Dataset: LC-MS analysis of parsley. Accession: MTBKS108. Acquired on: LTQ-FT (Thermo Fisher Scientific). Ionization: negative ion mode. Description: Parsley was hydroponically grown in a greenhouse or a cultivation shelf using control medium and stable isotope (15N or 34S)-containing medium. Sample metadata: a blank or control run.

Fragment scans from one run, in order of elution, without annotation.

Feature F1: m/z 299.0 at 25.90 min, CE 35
m/z,Relative %
253.0,100

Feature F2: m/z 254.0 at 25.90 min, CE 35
m/z,Relative %
207.1,33
208.1,100
209.8,4
217.9,9
236.0,71

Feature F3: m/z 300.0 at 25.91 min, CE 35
m/z,Relative %
253.1,14
254.0,100
256.0,7
281.6,10

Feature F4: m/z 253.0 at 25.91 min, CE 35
m/z,Relative %
207.1,100

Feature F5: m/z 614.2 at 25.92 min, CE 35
m/z,Relative %
454.1,40
568.0,30
570.8,42
585.0,47
588.1,52
591.6,33
595.8,100
597.0,35
600.0,48
606.3,67

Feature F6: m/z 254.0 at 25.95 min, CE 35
m/z,Relative %
207.0,30
207.9,100
209.4,6
216.0,5
218.0,21
236.0,55

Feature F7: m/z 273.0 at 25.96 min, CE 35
m/z,Relative %
227.1,100
255.0,5
258.1,6

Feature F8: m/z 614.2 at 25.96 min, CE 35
m/z,Relative %
523.5,12
525.9,34
540.8,21
550.1,9
551.6,10
567.8,65
573.7,9
595.8,42
596.8,100
604.9,56

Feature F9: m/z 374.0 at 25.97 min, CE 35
m/z,Relative %
281.9,91
327.9,100
329.1,4
329.9,7
355.9,26

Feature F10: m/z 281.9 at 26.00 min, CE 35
m/z,Relative %
236.0,100
238.0,5

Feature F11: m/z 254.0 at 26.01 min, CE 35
m/z,Relative %
207.0,47
208.0,100
218.0,23
236.0,64

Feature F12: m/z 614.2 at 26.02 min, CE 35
m/z,Relative %
427.3,19
543.6,42
568.0,26
581.8,37
582.6,23
583.9,14
591.3,51
596.0,37
596.7,40
602.9,100

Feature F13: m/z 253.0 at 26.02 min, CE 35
m/z,Relative %
207.0,100

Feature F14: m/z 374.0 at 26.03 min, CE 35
m/z,Relative %
281.9,69
328.0,100
355.9,18
364.5,7
365.4,5

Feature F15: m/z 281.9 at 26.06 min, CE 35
m/z,Relative %
235.9,100
238.0,4

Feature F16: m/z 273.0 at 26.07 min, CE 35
m/z,Relative %
227.0,100
257.8,6

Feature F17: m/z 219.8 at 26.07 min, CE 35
m/z,Relative %
175.7,9
201.2,21
202.0,100
204.7,24
219.9,9

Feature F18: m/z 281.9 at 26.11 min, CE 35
m/z,Relative %
236.0,100
238.1,4

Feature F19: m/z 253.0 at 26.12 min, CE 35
m/z,Relative %
207.1,100

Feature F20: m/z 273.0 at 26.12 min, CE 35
m/z,Relative %
227.0,100
258.0,5

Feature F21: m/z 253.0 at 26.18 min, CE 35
m/z,Relative %
207.0,100

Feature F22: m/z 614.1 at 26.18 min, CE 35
m/z,Relative %
524.9,32
549.5,53
568.1,100
569.4,38
572.5,29
601.8,12

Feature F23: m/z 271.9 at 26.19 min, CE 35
m/z,Relative %
225.4,7
226.1,28
236.0,29
254.0,22
255.1,11
256.9,100

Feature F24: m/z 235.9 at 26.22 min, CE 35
m/z,Relative %
145.9,88
147.9,17
191.9,100
221.0,73

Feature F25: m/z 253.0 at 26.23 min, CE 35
m/z,Relative %
207.0,100

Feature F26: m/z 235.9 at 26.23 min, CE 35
m/z,Relative %
145.9,78
147.9,11
191.9,100
221.0,57

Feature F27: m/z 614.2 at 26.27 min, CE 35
m/z,Relative %
524.1,13
531.2,68
569.7,41
571.1,18
582.5,58
583.8,100
592.1,32
595.9,22
596.9,20
614.5,13

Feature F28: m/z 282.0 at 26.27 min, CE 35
m/z,Relative %
236.0,100
238.1,4

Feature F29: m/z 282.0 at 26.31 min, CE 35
m/z,Relative %
235.9,100
238.1,5

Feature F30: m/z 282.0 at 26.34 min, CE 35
m/z,Relative %
235.9,100

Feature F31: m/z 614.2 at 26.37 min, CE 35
m/z,Relative %
263.9,14
306.1,26
525.8,26
551.8,11
567.8,65
568.9,14
578.4,20
596.2,34
605.0,54
607.4,100

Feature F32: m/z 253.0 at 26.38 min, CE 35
m/z,Relative %
207.0,100

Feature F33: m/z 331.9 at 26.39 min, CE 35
m/z,Relative %
240.0,13
286.0,100
314.1,10

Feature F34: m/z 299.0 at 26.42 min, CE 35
m/z,Relative %
253.1,100

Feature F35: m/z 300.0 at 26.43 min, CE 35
m/z,Relative %
253.2,12
254.1,100
256.0,4
282.0,8

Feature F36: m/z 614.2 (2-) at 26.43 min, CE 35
m/z,Relative %
382.0,9
567.9,100
568.7,9
569.8,69
590.8,45
592.1,54
596.5,77
604.5,39
973.6,10

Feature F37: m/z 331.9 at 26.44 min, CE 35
m/z,Relative %
236.0,8
240.0,19
285.9,100

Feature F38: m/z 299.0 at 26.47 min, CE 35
m/z,Relative %
253.0,100

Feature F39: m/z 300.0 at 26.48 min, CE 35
m/z,Relative %
253.1,17
254.0,100
282.0,6

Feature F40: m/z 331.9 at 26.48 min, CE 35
m/z,Relative %
236.1,6
240.0,23
246.2,6
286.0,100
303.4,5
304.1,6
323.4,4

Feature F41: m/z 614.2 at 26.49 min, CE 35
m/z,Relative %
491.9,9
552.7,7
568.1,16
582.0,8
595.9,100
596.7,21

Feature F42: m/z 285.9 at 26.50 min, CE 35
m/z,Relative %
239.8,100
242.0,13

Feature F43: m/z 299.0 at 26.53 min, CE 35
m/z,Relative %
253.1,100

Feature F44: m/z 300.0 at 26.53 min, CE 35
m/z,Relative %
232.0,4
253.1,10
254.1,100
255.9,5
282.0,6

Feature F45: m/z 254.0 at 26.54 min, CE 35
m/z,Relative %
207.2,57
208.1,98
209.8,25
215.9,10
217.9,24
236.0,100
239.1,6

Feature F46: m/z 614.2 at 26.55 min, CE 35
m/z,Relative %
522.2,19
532.5,13
544.6,14
550.3,62
551.3,9
567.9,34
570.2,100
578.2,21
595.4,11
597.1,33

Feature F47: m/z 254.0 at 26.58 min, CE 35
m/z,Relative %
207.2,43
208.0,100
209.8,6
215.9,7
218.0,25
236.0,77
239.1,6

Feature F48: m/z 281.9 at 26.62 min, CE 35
m/z,Relative %
235.9,100

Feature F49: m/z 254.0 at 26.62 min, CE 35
m/z,Relative %
207.3,62
208.0,100
218.1,15
236.0,51
239.0,5

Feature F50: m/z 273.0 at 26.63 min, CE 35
m/z,Relative %
227.0,100
255.1,5
257.9,9

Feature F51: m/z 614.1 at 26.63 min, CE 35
m/z,Relative %
525.9,24
559.6,35
562.6,18
568.1,9
569.0,22
596.6,100
597.9,7
604.6,93
606.8,9
613.8,46

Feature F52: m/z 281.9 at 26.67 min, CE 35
m/z,Relative %
235.9,100

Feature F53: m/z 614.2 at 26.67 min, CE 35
m/z,Relative %
349.7,23
468.0,16
522.1,12
529.1,13
560.9,14
567.9,100
568.9,10
591.1,27
595.9,99
605.1,25

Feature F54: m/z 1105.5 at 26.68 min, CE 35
m/z,Relative %
957.7,54
1086.6,100

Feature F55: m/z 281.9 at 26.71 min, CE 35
m/z,Relative %
236.0,100
264.0,4

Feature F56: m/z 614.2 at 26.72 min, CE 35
m/z,Relative %
399.4,13
436.0,15
529.9,26
554.4,36
568.0,33
570.1,53
584.1,59
592.2,100
596.8,60
605.2,24

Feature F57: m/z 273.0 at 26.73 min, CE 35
m/z,Relative %
227.0,100
255.0,6

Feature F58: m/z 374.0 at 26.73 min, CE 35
m/z,Relative %
274.1,4
282.0,85
319.1,5
328.0,100
330.0,4
356.1,21
364.6,9
365.5,9

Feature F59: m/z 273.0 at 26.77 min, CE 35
m/z,Relative %
227.1,100
229.1,5
255.2,5

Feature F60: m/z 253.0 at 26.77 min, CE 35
m/z,Relative %
207.1,100
